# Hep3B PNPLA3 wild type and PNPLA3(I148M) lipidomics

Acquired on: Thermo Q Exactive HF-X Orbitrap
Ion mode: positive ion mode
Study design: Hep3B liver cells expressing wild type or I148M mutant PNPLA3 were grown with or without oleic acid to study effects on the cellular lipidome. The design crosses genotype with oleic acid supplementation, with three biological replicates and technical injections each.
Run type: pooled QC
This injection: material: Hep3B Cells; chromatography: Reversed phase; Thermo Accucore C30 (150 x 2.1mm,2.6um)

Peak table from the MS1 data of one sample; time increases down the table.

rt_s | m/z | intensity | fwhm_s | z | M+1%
1196 | 1690.4937 | 3.7e6 | 9 | - | -
1197 | 1879.5692 | 7.7e6 | 4 | 1 | 121
1197 | 649.5182 | 7.7e6 | 5 | 1 | 41
1197 | 1803.5372 | 5.7e6 | 7 | 1 | 107
1197 | 969.7295 | 5.6e6 | 5 | 1 | 84
1197 | 589.5185 | 5.6e6 | 6 | 1 | 36
1197 | 1777.5216 | 4.4e6 | 8 | - | -
1197 | 931.7723 | 2.9e6 | 5 | 1 | 64
1197 | 957.4005 | 2.3e6 | 5 | - | -
1197 | 683.6562 | 2.1e6 | 88 | - | -
1197 | 237.1957 | 1.6e6 | 5 | - | -
1197 | 237.4468 | 1.4e6 | 3 | - | -
1197 | 540.4468 | 1.2e6 | 20 | - | -
1198 | 1765.5237 | 7.3e6 | 5 | 1 | 120
1198 | 665.6547 | 4.0e6 | 285 | - | -
1198 | 1743.5272 | 2.5e6 | 13 | - | -
1198 | 940.3159 | 2.3e6 | 5 | - | -
1198 | 719.6485 | 1.8e6 | 17 | - | -
1198 | 214.4468 | 1.8e6 | 6 | - | -
1198 | 815.7816 | 1.7e6 | 3 | - | -
1198 | 989.8286 | 1.6e6 | 7 | - | -
1198 | 237.2023 | 1.6e6 | 6 | - | -
1198 | 246.1012 | 1.5e6 | 330 | - | -
1198 | 958.4163 | 1.4e6 | 5 | - | -
1198 | 496.4207 | 1.1e6 | 16 | - | -
1199 | 563.5027 | 7.8e6 | 6 | 1 | 39
1199 | 1853.5525 | 6.9e6 | 4 | 1 | 119
1199 | 1827.5381 | 6.5e6 | 3 | 1 | 81
1199 | 978.8124 | 3.9e6 | 6 | 1 | 78
1199 | 509.4560 | 3.4e6 | 8 | - | -
1199 | 890.7804 | 3.2e6 | 10 | 1 | 53
1199 | 905.7515 | 3.0e6 | 13 | 1 | 60
1199 | 1791.5361 | 2.9e6 | 6 | 1 | 124
1199 | 1663.4747 | 2.8e6 | 7 | 1 | 117
1199 | 1451.0592 | 1.8e6 | 15 | - | -
1199 | 914.6457 | 1.8e6 | 5 | - | -
1199 | 931.0328 | 1.6e6 | 5 | - | -
1199 | 968.8820 | 1.5e6 | 26 | - | -
1200 | 1739.5064 | 7.7e6 | 5 | 1 | 114
1200 | 535.4715 | 6.7e6 | 8 | 1 | 38
1200 | 1778.5232 | 5.3e6 | 8 | - | -
1200 | 813.6929 | 4.7e6 | 9 | 1 | 46
1200 | 523.4717 | 4.2e6 | 5 | - | -
1200 | 943.7144 | 4.1e6 | 6 | 1 | 78
1200 | 1713.4911 | 4.0e6 | 5 | 1 | 123
1200 | 623.5029 | 3.9e6 | 5 | 1 | 43
1200 | 1652.4782 | 3.4e6 | 6 | 1 | 68
1200 | 1801.5221 | 2.7e6 | 3 | 1 | 139
1200 | 1625.4592 | 2.7e6 | 5 | 1 | 135
1200 | 1600.4502 | 1.9e6 | 5 | - | -
1200 | 864.7727 | 1.7e6 | 5 | - | -
1200 | 217.1044 | 1.0e6 | 15 | - | -
1200 | 717.6132 | 8.3e5 | 5 | - | -
1200 | 901.7248 | 7.9e6 | 5 | 1 | 46
1200 | 551.5030 | 6.2e6 | 5 | - | -
1200 | 561.4871 | 6.1e6 | 8 | 1 | 33
1200 | 1689.4883 | 4.2e6 | 8 | - | -
1200 | 1752.5105 | 3.0e6 | 7 | - | -
1200 | 917.6986 | 3.0e6 | 5 | 1 | 49
1200 | 537.4870 | 2.6e6 | 5 | - | -
1200 | 1688.4788 | 2.4e6 | 4 | - | -
1200 | 916.7948 | 2.3e6 | 8 | 1 | 58
1200 | 1679.4957 | 1.6e6 | 8 | - | -
1200 | 1478.0793 | 1.3e6 | 11 | - | -
1202 | 839.7093 | 5.8e6 | 12 | 1 | 56
1202 | 962.8155 | 3.6e6 | 10 | 1 | 95
1202 | 1691.4979 | 2.0e6 | 12 | 1 | 66
1202 | 704.6290 | 1.9e6 | 31 | - | -
1202 | 855.6831 | 1.8e6 | 10 | 1 | 64
1202 | 759.6726 | 8.7e5 | 6 | - | -
1202 | 964.9077 | 1.4e6 | 8 | - | -
1202 | 1447.0349 | 1.1e6 | 5 | 1 | 108
1202 | 664.4567 | 1.0e6 | 6 | - | -
1202 | 628.4990 | 9.3e5 | 4 | - | -
1203 | 865.7248 | 5.4e6 | 12 | 1 | 57
1203 | 891.7400 | 2.9e6 | 5 | - | -
1203 | 881.6989 | 1.7e6 | 7 | - | -
1203 | 760.5831 | 1.7e6 | 9 | - | -
1203 | 732.5511 | 7.0e5 | 4 | - | -
1204 | 587.5030 | 2.0e6 | 4 | - | -
1204 | 419.3151 | 1.2e6 | 7 | - | -
1204 | 680.4791 | 9.8e5 | 4 | - | -
1205 | 971.7455 | 3.3e6 | 6 | 1 | 62
1205 | 1870.5006 | 2.9e6 | 5 | 1 | 95
1205 | 1006.8420 | 2.7e6 | 6 | 1 | 70
1205 | 1873.5006 | 2.1e6 | 4 | - | -
1205 | 702.6504 | 2.1e6 | 148 | - | -
1205 | 957.7780 | 2.1e6 | 6 | - | -
1205 | 658.5095 | 1.5e6 | 26 | - | -
1205 | 724.6043 | 1.5e6 | 11 | - | -
1205 | 537.5351 | 8.7e5 | 6 | - | -
1206 | 679.5661 | 1.9e6 | 4 | - | -
1207 | 934.0920 | 1.7e6 | 6 | - | -
1207 | 1769.5456 | 1.6e6 | 6 | - | -
1207 | 369.3510 | 1.6e6 | 5 | - | -
1207 | 653.5482 | 1.5e6 | 7 | - | -
1208 | 907.7733 | 7.1e6 | 5 | 1 | 55
1208 | 966.8437 | 3.0e6 | 5 | - | -
1208 | 916.6364 | 2.8e6 | 7 | - | -
1208 | 231.1957 | 2.4e6 | 5 | - | -
1208 | 925.6652 | 2.0e6 | 5 | - | -
1208 | 231.2024 | 1.9e6 | 6 | - | -
1208 | 231.4467 | 1.6e6 | 5 | - | -
1208 | 438.3784 | 1.3e6 | 26 | - | -
1208 | 1820.5662 | 9.5e5 | 6 | - | -
1209 | 956.7743 | 5.5e6 | 7 | - | -
1209 | 919.7140 | 3.5e6 | 10 | 1 | 93
1209 | 1836.5223 | 3.0e6 | 5 | 1 | 111
1209 | 933.0724 | 2.9e6 | 7 | - | -
1209 | 985.8799 | 2.9e6 | 123 | - | -
1209 | 965.8292 | 2.7e6 | 6 | - | -
1209 | 1811.5139 | 2.4e6 | 5 | 1 | 89
1209 | 917.6256 | 1.7e6 | 6 | - | -
1209 | 224.6922 | 1.3e6 | 7 | - | -
1209 | 992.8532 | 1.2e6 | 5 | - | -
1210 | 651.5341 | 5.0e6 | 5 | 1 | 48
1210 | 599.5027 | 4.9e6 | 5 | - | -
1210 | 881.7537 | 4.8e6 | 9 | 1 | 60
1210 | 933.7893 | 2.3e6 | 5 | - | -
1210 | 231.4530 | 1.4e6 | 6 | - | -
1210 | 1026.8482 | 6.2e6 | 5 | - | -
1211 | 1703.5042 | 4.5e6 | 7 | 1 | 123
1212 | 904.7960 | 4.0e6 | 6 | - | -
1213 | 841.5860 | 5.8e6 | 10 | - | -
1213 | 214.4440 | 5.8e6 | 17 | - | -
1213 | 856.0455 | 5.5e6 | 9 | - | -
1213 | 867.2691 | 4.8e6 | 12 | - | -
1213 | 882.3991 | 4.3e6 | 11 | 1 | 63
1213 | 842.5790 | 3.5e6 | 10 | - | -
1213 | 857.0598 | 3.4e6 | 10 | - | -
1213 | 868.2616 | 2.9e6 | 10 | - | -
1213 | 212.4393 | 2.4e6 | 9 | - | -
1213 | 218.9434 | 1.8e6 | 10 | - | -
1214 | 875.6877 | 6.5e6 | 10 | - | -
1214 | 1685.4627 | 4.1e6 | 10 | - | -
1214 | 218.6980 | 3.1e6 | 9 | - | -
1214 | 212.1885 | 2.9e6 | 8 | - | -
1214 | 212.1938 | 2.9e6 | 7 | - | -
1214 | 212.4444 | 2.0e6 | 7 | - | -
1215 | 828.7121 | 3.9e6 | 10 | - | -
1215 | 218.6921 | 2.9e6 | 13 | - | -
1215 | 302.7891 | 2.4e6 | 14 | - | -
1216 | 205.6896 | 2.1e6 | 5 | - | -
1216 | 205.6849 | 1.8e6 | 5 | - | -
1217 | 1575.4448 | 5.8e6 | 4 | 1 | 105
1217 | 875.8667 | 5.0e6 | 7 | - | -
1217 | 831.7398 | 3.4e6 | 10 | - | -
1217 | 815.8983 | 2.7e6 | 5 | - | -
1217 | 218.9484 | 2.1e6 | 9 | - | -
1218 | 827.7103 | 7.1e6 | 10 | - | -
1218 | 908.7574 | 2.7e6 | 10 | - | -
1218 | 905.8047 | 2.5e6 | 9 | - | -
1219 | 901.7005 | 4.7e6 | 8 | - | -
1219 | 1808.5742 | 4.1e6 | 6 | - | -
1219 | 1781.5525 | 3.5e6 | 5 | - | -
1219 | 1710.4771 | 3.3e6 | 5 | 1 | 130
1219 | 892.9503 | 2.5e6 | 8 | - | -
1219 | 1755.5368 | 2.0e6 | 5 | - | -
1219 | 225.2019 | 1.9e6 | 8 | - | -
1219 | 225.1961 | 1.7e6 | 9 | - | -
1219 | 861.7718 | 3.1e6 | 7 | - | -
1220 | 895.7148 | 4.0e6 | 9 | 1 | 71
1220 | 1684.4613 | 3.4e6 | 10 | - | -
1220 | 869.6985 | 3.4e6 | 14 | 1 | 52
1220 | 857.7591 | 2.7e6 | 17 | - | -
1220 | 1736.4952 | 2.5e6 | 8 | 1 | 128
1220 | 1807.5671 | 2.1e6 | 5 | - | -
1220 | 1762.5074 | 2.1e6 | 6 | 1 | 125
1221 | 984.8780 | 6.8e6 | 23 | - | -
1221 | 931.8160 | 2.6e6 | 7 | - | -
1221 | 666.6594 | 2.0e6 | 7 | - | -
1221 | 666.6013 | 1.9e6 | 24 | - | -
1221 | 855.7342 | 1.9e6 | 4 | - | -
1221 | 482.4047 | 1.2e6 | 7 | - | -
1222 | 1693.5213 | 4.6e6 | 13 | 1 | 120
1222 | 683.6079 | 4.5e6 | 24 | - | -
1222 | 1667.5081 | 3.3e6 | 6 | 1 | 116
1222 | 699.6028 | 3.1e6 | 23 | 1 | 44
1222 | 683.6562 | 2.1e6 | 20 | - | -
1223 | 1028.8613 | 6.9e6 | 5 | 1 | 74
1223 | 657.5921 | 3.6e6 | 24 | - | -
1223 | 663.4533 | 1.8e6 | 19 | - | -
1223 | 658.5091 | 1.8e6 | 20 | - | -
1224 | 956.8257 | 5.2e6 | 9 | - | -
1224 | 1835.5997 | 4.8e6 | 6 | 1 | 100
1224 | 1026.8464 | 3.3e6 | 3 | 1 | 56
1224 | 982.8410 | 3.2e6 | 5 | - | -
1224 | 947.7443 | 3.1e6 | 3 | 1 | 75
1224 | 910.7934 | 2.7e6 | 6 | - | -
1224 | 834.7550 | 2.2e6 | 8 | - | -
1224 | 942.8397 | 1.8e6 | 5 | - | -
1224 | 231.7000 | 1.3e6 | 5 | - | -
1225 | 921.7291 | 3.3e6 | 12 | 1 | 74
1225 | 718.6453 | 2.4e6 | 21 | - | -
1225 | 1789.5303 | 1.7e6 | 7 | - | -
1226 | 684.6113 | 2.3e6 | 22 | - | -
1226 | 274.2736 | 2.3e6 | 21 | - | -
1226 | 729.6569 | 2.3e6 | 13 | - | -
1226 | 990.8488 | 2.1e6 | 11 | - | -
1226 | 725.6870 | 1.6e6 | 13 | - | -
